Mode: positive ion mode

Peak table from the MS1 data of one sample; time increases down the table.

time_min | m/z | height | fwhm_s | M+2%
15.86 | 468.450 | 2.2e1 | 4 | -
15.86 | 724.671 | 2.1e1 | 3 | -
15.86 | 721.706 | 1.5e1 | 3 | -
15.87 | 157.077 | 6.9e1 | 5 | -
15.87 | 508.475 | 6.2e1 | 24 | -
15.87 | 621.600 | 5.4e1 | 5 | -
15.87 | 623.601 | 5.2e1 | 4 | -
15.87 | 651.638 | 4.8e1 | 6 | -
15.87 | 518.457 | 3.2e1 | 5 | -
15.87 | 713.647 | 1.7e1 | 4 | -
15.88 | 596.583 | 7.9e1 | 18 | -
15.88 | 226.948 | 5.5e1 | 6 | -
15.88 | 494.450 | 5.3e1 | 7 | -
15.88 | 619.583 | 5.1e1 | 6 | -
15.88 | 692.671 | 4.6e1 | 9 | -
15.88 | 186.980 | 2.8e1 | 6 | -
15.89 | 595.583 | 6.5e1 | 5 | -
15.89 | 572.507 | 4.6e1 | 10 | -
15.89 | 528.526 | 3.9e1 | 8 | -
15.89 | 637.632 | 3.9e1 | 4 | -
15.89 | 698.648 | 3.0e1 | 6 | -
15.89 | 748.737 | 2.3e1 | 3 | -
15.89 | 750.679 | 1.5e1 | 5 | -
15.90 | 602.551 | 8.2e1 | 29 | -
15.90 | 539.521 | 6.0e1 | 9 | -
15.90 | 484.463 | 3.2e1 | 4 | -
15.90 | 513.521 | 2.5e1 | 4 | -
15.90 | 495.460 | 2.0e1 | 4 | -
15.90 | 436.351 | 1.8e1 | 6 | -
15.90 | 456.453 | 1.7e1 | 4 | -
15.90 | 717.678 | 1.7e1 | 8 | -
15.91 | 563.518 | 5.8e1 | 15 | -
15.91 | 678.675 | 5.2e1 | 13 | -
15.91 | 586.523 | 5.2e1 | 13 | -
15.91 | 688.652 | 4.8e1 | 4 | -
15.91 | 506.458 | 4.7e1 | 6 | -
15.91 | 686.627 | 4.1e1 | 9 | -
15.91 | 482.454 | 3.8e1 | 6 | -
15.91 | 485.343 | 3.6e1 | 10 | -
15.91 | 774.756 | 1.7e1 | 4 | -
15.91 | 664.647 | 7.3e1 | 6 | -
15.91 | 638.637 | 7.0e1 | 13 | -
15.91 | 583.580 | 3.5e1 | 7 | -
15.91 | 598.618 | 3.3e1 | 4 | -
15.91 | 720.706 | 2.6e1 | 4 | -
15.91 | 671.600 | 2.2e1 | 4 | -
15.91 | 142.988 | 1.5e1 | 3 | -
15.92 | 662.637 | 6.7e1 | 7 | -
15.92 | 652.643 | 6.6e1 | 6 | -
15.92 | 496.473 | 5.9e1 | 19 | -
15.92 | 143.065 | 3.3e1 | 22 | -
15.92 | 527.518 | 3.2e1 | 5 | -
15.92 | 145.953 | 2.9e1 | 7 | -
15.92 | 530.454 | 2.5e1 | 10 | -
15.92 | 504.437 | 2.3e1 | 10 | -
15.92 | 456.441 | 2.1e1 | 4 | -
15.93 | 633.593 | 5.0e1 | 13 | -
15.93 | 570.574 | 4.9e1 | 6 | -
15.93 | 603.557 | 4.1e1 | 5 | -
15.93 | 518.456 | 3.4e1 | 5 | -
15.93 | 675.637 | 3.2e1 | 9 | -
15.93 | 158.963 | 3.2e1 | 6 | -
15.93 | 186.976 | 2.5e1 | 5 | -
15.93 | 136.017 | 2.0e1 | 14 | -
15.94 | 588.527 | 7.6e1 | 13 | -
15.94 | 625.628 | 4.1e1 | 6 | -
15.94 | 700.644 | 3.5e1 | 6 | -
15.95 | 540.528 | 7.8e1 | 3 | -
15.95 | 616.556 | 7.6e1 | 5 | -
15.95 | 526.518 | 6.8e1 | 22 | -
15.95 | 549.508 | 4.4e1 | 19 | -
15.95 | 670.607 | 3.6e1 | 5 | -
15.95 | 182.959 | 3.0e1 | 5 | -
15.95 | 110.017 | 1.6e1 | 4 | -
15.96 | 567.558 | 5.6e1 | 4 | -
15.96 | 609.600 | 4.9e1 | 4 | -
15.96 | 603.546 | 4.4e1 | 2 | -
15.96 | 629.557 | 3.6e1 | 4 | -
15.96 | 667.669 | 2.5e1 | 7 | -
15.96 | 487.341 | 2.1e1 | 9 | -
15.97 | 441.302 | 3.4e1 | 5 | -
15.97 | 601.514 | 3.4e1 | 3 | -
15.97 | 673.628 | 2.9e1 | 4 | -
15.97 | 746.722 | 2.8e1 | 7 | -
15.97 | 581.569 | 6.1e1 | 5 | -
15.97 | 674.632 | 5.4e1 | 11 | -
15.97 | 665.654 | 3.5e1 | 3 | -
15.97 | 537.513 | 3.4e1 | 3 | -
15.97 | 698.634 | 3.2e1 | 8 | -
15.97 | 703.672 | 3.1e1 | 5 | -
15.97 | 557.469 | 1.5e1 | 3 | -
15.98 | 666.666 | 4.9e1 | 12 | -
15.98 | 441.313 | 4.5e1 | 7 | -
15.98 | 494.457 | 3.9e1 | 3 | -
15.99 | 663.639 | 4.1e1 | 5 | -
15.99 | 659.622 | 3.7e1 | 7 | -
15.99 | 689.644 | 3.3e1 | 4 | -
15.99 | 521.469 | 2.9e1 | 8 | -
15.99 | 146.981 | 2.6e1 | 4 | -
15.99 | 715.677 | 1.9e1 | 3 | -
16.00 | 430.894 | 4.1e1 | 7 | -
16.00 | 265.958 | 3.2e1 | 8 | -
16.00 | 492.440 | 2.9e1 | 6 | -
16.00 | 454.429 | 1.9e1 | 4 | -
16.01 | 648.618 | 8.2e1 | 15 | -
16.01 | 551.512 | 5.4e1 | 7 | -
16.01 | 569.567 | 5.1e1 | 25 | -
16.01 | 589.538 | 4.8e1 | 8 | -
16.01 | 525.506 | 4.7e1 | 5 | -
16.01 | 628.553 | 4.6e1 | 5 | -
16.01 | 670.613 | 4.3e1 | 3 | -
16.01 | 397.284 | 4.1e1 | 8 | -
16.01 | 158.959 | 3.8e1 | 4 | -
16.01 | 587.526 | 3.3e1 | 7 | -
16.01 | 407.333 | 3.1e1 | 3 | -
16.01 | 627.551 | 2.8e1 | 6 | -
16.01 | 141.954 | 2.4e1 | 3 | -
16.01 | 584.490 | 1.7e1 | 3 | -
16.02 | 600.533 | 5.6e1 | 6 | -
16.02 | 546.486 | 5.6e1 | 22 | -
16.02 | 512.509 | 5.5e1 | 6 | -
16.02 | 500.497 | 2.9e1 | 5 | -
16.02 | 527.516 | 2.5e1 | 8 | -
16.02 | 681.717 | 1.8e1 | 4 | -
16.02 | 362.912 | 1.7e1 | 6 | -
16.02 | 665.368 | 6.4e1 | 3 | -
16.02 | 652.656 | 5.8e1 | 8 | -
16.02 | 520.473 | 5.5e1 | 25 | -
16.02 | 665.648 | 3.7e1 | 4 | -
16.02 | 701.661 | 2.3e1 | 9 | -
16.02 | 559.481 | 2.1e1 | 4 | -
16.02 | 481.437 | 1.4e1 | 3 | -
16.03 | 144.979 | 7.6e1 | 14 | -
16.03 | 650.641 | 7.5e1 | 8 | -
16.03 | 581.565 | 7.0e1 | 9 | -
16.03 | 294.282 | 4.2e1 | 3 | -
16.03 | 597.587 | 3.8e1 | 4 | -
16.03 | 484.480 | 3.1e1 | 5 | -
16.03 | 629.563 | 3.0e1 | 4 | -
16.03 | 284.175 | 2.9e1 | 5 | -
16.03 | 495.456 | 2.7e1 | 5 | -
16.03 | 613.509 | 2.0e1 | 3 | -
16.03 | 456.445 | 1.8e1 | 4 | -
16.04 | 560.499 | 6.6e1 | 31 | -
16.04 | 609.589 | 5.4e1 | 12 | -
16.04 | 642.581 | 5.2e1 | 6 | -
16.04 | 633.595 | 4.5e1 | 5 | -
16.04 | 572.492 | 3.8e1 | 3 | -
16.04 | 310.725 | 2.4e1 | 3 | -
16.04 | 186.977 | 2.1e1 | 10 | -
16.04 | 142.985 | 1.6e1 | 6 | -
16.05 | 602.547 | 7.9e1 | 29 | -
16.05 | 332.284 | 7.5e1 | 4 | -
16.05 | 579.551 | 6.4e1 | 24 | -
16.05 | 534.484 | 6.2e1 | 11 | -
16.05 | 591.552 | 5.1e1 | 4 | -
16.05 | 113.012 | 1.9e1 | 9 | -
16.05 | 186.150 | 1.7e1 | 4 | -
16.06 | 546.492 | 5.1e1 | 6 | -
16.06 | 679.665 | 3.3e1 | 6 | -
16.06 | 714.660 | 3.0e1 | 6 | -
16.07 | 658.611 | 6.0e1 | 12 | -
16.07 | 676.650 | 5.8e1 | 11 | -
16.07 | 641.574 | 5.3e1 | 5 | -
16.07 | 656.607 | 4.3e1 | 4 | -
16.07 | 413.266 | 3.8e1 | 14 | -
16.07 | 561.504 | 3.7e1 | 11 | -
16.07 | 611.597 | 3.7e1 | 8 | -
16.07 | 657.599 | 3.1e1 | 8 | -
16.07 | 256.146 | 1.7e1 | 4 | -
16.07 | 516.435 | 1.7e1 | 5 | -
16.07 | 754.704 | 1.6e1 | 5 | -
16.07 | 731.696 | 1.6e1 | 5 | -
16.08 | 567.547 | 6.9e1 | 6 | -
16.08 | 607.581 | 6.4e1 | 19 | -
16.08 | 600.529 | 5.7e1 | 2 | -
16.08 | 635.612 | 5.6e1 | 24 | -
16.08 | 498.484 | 5.2e1 | 12 | -
16.08 | 661.638 | 4.4e1 | 4 | -
16.08 | 694.689 | 4.0e1 | 3 | -
16.08 | 598.605 | 3.9e1 | 5 | -
16.08 | 521.476 | 2.8e1 | 4 | -
16.08 | 648.632 | 7.6e1 | 4 | -
16.08 | 663.634 | 3.7e1 | 8 | -
16.08 | 569.574 | 3.6e1 | 3 | -
16.08 | 673.625 | 3.4e1 | 3 | -
16.08 | 535.482 | 3.4e1 | 9 | -
16.08 | 413.255 | 3.2e1 | 9 | -
16.08 | 100.008 | 1.5e1 | 5 | -
16.09 | 624.622 | 7.4e1 | 10 | -
16.09 | 644.590 | 6.5e1 | 20 | -
16.09 | 649.623 | 5.5e1 | 8 | -
16.09 | 494.455 | 4.4e1 | 8 | -
16.09 | 659.600 | 4.0e1 | 8 | -
16.09 | 492.446 | 2.6e1 | 4 | -
16.09 | 533.461 | 2.3e1 | 6 | -
16.09 | 504.449 | 2.2e1 | 7 | -
16.09 | 634.856 | 2.0e1 | 5 | -
16.10 | 522.491 | 7.0e1 | 22 | -
16.10 | 674.647 | 5.5e1 | 8 | -
16.10 | 680.683 | 5.2e1 | 15 | -
16.10 | 603.550 | 4.3e1 | 7 | -
16.10 | 717.660 | 2.1e1 | 4 | -
16.11 | 650.645 | 7.2e1 | 2 | -
16.11 | 694.676 | 5.0e1 | 4 | -
16.12 | 572.503 | 4.4e1 | 8 | -
16.12 | 670.599 | 4.1e1 | 7 | -
16.12 | 702.673 | 3.8e1 | 6 | -
16.12 | 685.624 | 2.7e1 | 9 | -
16.13 | 660.622 | 7.9e1 | 35 | -
16.13 | 588.536 | 7.8e1 | 24 | -
16.13 | 619.571 | 6.2e1 | 7 | -
16.13 | 640.549 | 3.1e1 | 4 | -
16.13 | 511.493 | 3.1e1 | 8 | -
16.13 | 362.919 | 2.6e1 | 5 | -
16.13 | 705.675 | 2.5e1 | 4 | -
16.13 | 726.646 | 1.8e1 | 5 | -
16.13 | 429.295 | 1.7e1 | 6 | -
16.13 | 146.977 | 4.8e1 | 24 | -
16.13 | 617.570 | 4.4e1 | 8 | -
16.13 | 140.988 | 3.3e1 | 5 | -
16.13 | 741.715 | 1.9e1 | 3 | -
16.13 | 486.482 | 1.6e1 | 2 | -
16.13 | 223.983 | 1.6e1 | 8 | -
16.14 | 676.661 | 6.6e1 | 6 | -
16.14 | 645.592 | 4.4e1 | 7 | -
16.14 | 706.693 | 3.5e1 | 8 | -
16.14 | 689.638 | 3.0e1 | 4 | -
16.14 | 407.323 | 2.2e1 | 4 | -
16.14 | 469.909 | 1.7e1 | 4 | -
16.14 | 740.674 | 1.5e1 | 6 | -
16.15 | 540.533 | 8.1e1 | 14 | -
16.15 | 664.657 | 7.3e1 | 8 | -
16.15 | 652.648 | 5.7e1 | 6 | -
16.15 | 684.616 | 4.4e1 | 8 | -
16.15 | 659.625 | 3.8e1 | 5 | -
16.15 | 523.479 | 3.2e1 | 8 | -
16.15 | 441.304 | 2.3e1 | 4 | -
16.15 | 756.718 | 2.2e1 | 6 | -
16.15 | 105.952 | 1.5e1 | 10 | -
16.16 | 662.636 | 7.2e1 | 14 | -
16.16 | 688.655 | 4.7e1 | 5 | -
16.16 | 629.564 | 4.2e1 | 6 | -
16.16 | 732.715 | 2.6e1 | 4 | -
16.17 | 556.561 | 4.1e1 | 7 | -
16.17 | 484.475 | 3.3e1 | 6 | -
16.17 | 677.645 | 3.0e1 | 5 | -
16.17 | 509.479 | 3.0e1 | 3 | -
16.17 | 718.707 | 2.9e1 | 3 | -
16.17 | 713.657 | 2.1e1 | 4 | -
16.17 | 499.480 | 1.8e1 | 3 | -
16.17 | 136.018 | 1.6e1 | 4 | -
16.18 | 591.556 | 5.6e1 | 8 | -
16.18 | 184.982 | 4.2e1 | 8 | -
16.18 | 511.487 | 4.1e1 | 4 | -
16.18 | 143.956 | 3.9e1 | 6 | -
16.18 | 537.509 | 3.7e1 | 7 | -
16.18 | 500.499 | 2.8e1 | 6 | -
16.18 | 585.498 | 2.4e1 | 3 | -
16.18 | 733.706 | 2.3e1 | 3 | -
16.18 | 456.443 | 1.9e1 | 7 | -
16.18 | 707.451 | 1.6e1 | 3 | -
16.19 | 616.558 | 6.9e1 | 8 | -
16.19 | 609.600 | 5.7e1 | 12 | -
16.19 | 539.521 | 4.6e1 | 17 | -
16.19 | 615.542 | 4.2e1 | 7 | -
16.19 | 549.513 | 3.3e1 | 5 | -
16.19 | 619.429 | 1.7e1 | 3 | -
16.19 | 577.533 | 5.1e1 | 14 | -
16.19 | 558.491 | 3.5e1 | 8 | -
16.19 | 566.871 | 3.2e1 | 4 | -
16.19 | 498.886 | 3.0e1 | 7 | -
16.19 | 627.548 | 2.3e1 | 2 | -
16.19 | 729.691 | 1.8e1 | 8 | -
16.20 | 338.331 | 8.1e1 | 10 | -
16.20 | 555.549 | 4.1e1 | 6 | -
16.20 | 506.461 | 3.4e1 | 10 | -
16.20 | 268.226 | 3.3e1 | 4 | -
16.20 | 544.478 | 3.0e1 | 7 | -
16.20 | 701.662 | 2.5e1 | 5 | -
16.20 | 470.462 | 2.2e1 | 10 | -
16.20 | 145.955 | 2.2e1 | 6 | -
16.20 | 507.452 | 2.1e1 | 8 | -
16.21 | 617.564 | 4.8e1 | 7 | -
16.21 | 559.492 | 3.4e1 | 11 | -
16.21 | 906.748 | 2.9e1 | 6 | -
16.21 | 717.675 | 2.5e1 | 4 | -
16.21 | 702.841 | 2.1e1 | 12 | -
16.21 | 575.396 | 1.7e1 | 5 | -
16.21 | 397.284 | 1.6e1 | 6 | -
16.22 | 650.641 | 6.7e1 | 3 | -
16.22 | 526.521 | 6.4e1 | 14 | -
16.22 | 601.525 | 4.5e1 | 6 | -
16.22 | 589.528 | 4.5e1 | 7 | -
16.22 | 587.515 | 4.2e1 | 13 | -
16.22 | 702.659 | 4.1e1 | 5 | -
16.22 | 561.507 | 4.0e1 | 4 | -
16.22 | 468.436 | 2.4e1 | 7 | -
16.22 | 605.883 | 1.7e1 | 5 | -
16.23 | 662.642 | 7.3e1 | 4 | -
16.23 | 704.675 | 4.4e1 | 4 | -
16.23 | 742.696 | 1.7e1 | 4 | -
16.24 | 574.512 | 6.3e1 | 5 | -
16.24 | 575.518 | 4.8e1 | 8 | -
16.24 | 563.518 | 4.6e1 | 10 | -
16.24 | 748.734 | 1.7e1 | 5 | -
16.24 | 718.697 | 4.3e1 | 5 | -
16.24 | 504.436 | 2.5e1 | 5 | -
16.24 | 514.508 | 2.3e1 | 3 | -
16.24 | 186.973 | 1.4e1 | 4 | -
16.25 | 636.624 | 7.6e1 | 4 | -
16.25 | 678.660 | 6.3e1 | 5 | -
16.25 | 661.618 | 4.5e1 | 8 | -
16.25 | 689.656 | 3.2e1 | 5 | -
16.25 | 139.983 | 3.1e1 | 4 | -
16.25 | 533.469 | 2.7e1 | 9 | -
16.25 | 517.428 | 1.5e1 | 5 | -
16.26 | 664.655 | 7.0e1 | 9 | -
16.26 | 672.622 | 5.6e1 | 10 | -
16.26 | 649.626 | 4.7e1 | 10 | -
16.26 | 556.560 | 4.5e1 | 5 | -
16.26 | 603.558 | 3.8e1 | 4 | -
16.26 | 671.608 | 3.5e1 | 7 | -
16.26 | 626.635 | 3.0e1 | 5 | -
16.26 | 100.504 | 2.7e1 | 13 | -
16.26 | 513.504 | 2.6e1 | 3 | -
16.26 | 530.456 | 2.2e1 | 7 | -
16.27 | 635.607 | 6.7e1 | 3 | -
16.27 | 591.544 | 6.4e1 | 7 | -
16.27 | 560.502 | 5.3e1 | 11 | -
16.27 | 659.606 | 4.6e1 | 6 | -
16.27 | 631.578 | 3.9e1 | 7 | -
16.27 | 506.454 | 3.2e1 | 7 | -
16.27 | 702.851 | 2.8e1 | 5 | -
16.28 | 635.139 | 8.1e1 | 3 | -
16.28 | 524.510 | 7.7e1 | 8 | -
16.28 | 593.559 | 6.9e1 | 4 | -
16.28 | 638.630 | 6.6e1 | 10 | -
16.28 | 619.581 | 6.4e1 | 31 | -
16.28 | 686.627 | 4.3e1 | 4 | -
16.28 | 494.458 | 3.8e1 | 7 | -
16.28 | 802.753 | 2.3e1 | 8 | -
16.28 | 492.443 | 2.1e1 | 7 | -
16.28 | 729.669 | 1.6e1 | 3 | -
16.29 | 581.567 | 6.8e1 | 6 | -
16.29 | 511.498 | 2.9e1 | 8 | -
16.29 | 650.104 | 2.4e1 | 2 | -
16.29 | 663.453 | 2.1e1 | 3 | -
16.29 | 724.640 | 1.9e1 | 4 | -
16.30 | 642.575 | 5.2e1 | 4 | -
16.30 | 672.612 | 4.5e1 | 6 | -
16.30 | 654.578 | 3.5e1 | 4 | -
16.30 | 677.637 | 3.2e1 | 4 | -
16.30 | 728.691 | 2.7e1 | 5 | -
16.30 | 621.598 | 6.0e1 | 3 | -
16.30 | 265.957 | 4.5e1 | 4 | -
16.30 | 537.513 | 4.5e1 | 3 | -
16.30 | 575.512 | 3.9e1 | 6 | -
16.30 | 615.552 | 3.5e1 | 6 | -
16.30 | 129.983 | 2.2e1 | 3 | -
16.30 | 746.719 | 2.1e1 | 5 | -
16.30 | 537.890 | 1.7e1 | 4 | -
16.31 | 534.488 | 5.6e1 | 4 | -
16.31 | 623.608 | 5.1e1 | 14 | -
16.31 | 572.496 | 4.5e1 | 6 | -
16.31 | 682.599 | 3.2e1 | 4 | -
16.31 | 103.955 | 2.7e1 | 26 | -
16.31 | 715.647 | 2.6e1 | 7 | -
16.31 | 115.085 | 1.8e1 | 4 | -
16.32 | 662.640 | 7.6e1 | 20 | -
16.32 | 526.512 | 6.9e1 | 9 | -
16.32 | 676.655 | 6.3e1 | 16 | -
16.32 | 633.593 | 5.4e1 | 17 | -
16.32 | 692.690 | 5.3e1 | 6 | -
16.32 | 523.486 | 3.2e1 | 9 | -
16.32 | 798.751 | 1.4e1 | 4 | -
16.33 | 650.644 | 8.1e1 | 6 | -
16.33 | 524.500 | 7.4e1 | 25 | -
16.33 | 579.549 | 6.7e1 | 11 | -
16.33 | 674.637 | 6.0e1 | 23 | -
16.33 | 688.650 | 4.9e1 | 13 | -
16.33 | 355.268 | 1.8e1 | 5 | -
16.33 | 495.459 | 1.6e1 | 7 | -
16.33 | 766.698 | 1.6e1 | 4 | -
16.34 | 534.486 | 6.0e1 | 16 | -
16.34 | 600.528 | 5.5e1 | 10 | -
16.34 | 661.632 | 4.3e1 | 5 | -
16.34 | 484.481 | 3.6e1 | 7 | -
16.34 | 525.512 | 3.6e1 | 6 | -
16.34 | 694.673 | 3.3e1 | 4 | -
16.34 | 710.627 | 3.1e1 | 5 | -
16.35 | 562.523 | 8.1e1 | 5 | -
16.35 | 686.641 | 5.2e1 | 3 | -
16.35 | 527.528 | 2.8e1 | 10 | -
16.35 | 641.559 | 2.6e1 | 6 | -
16.35 | 487.352 | 2.3e1 | 4 | -
16.35 | 621.586 | 5.9e1 | 4 | -
16.35 | 690.672 | 5.8e1 | 17 | -
16.35 | 634.849 | 2.0e1 | 4 | -
16.35 | 283.220 | 1.6e1 | 4 | -
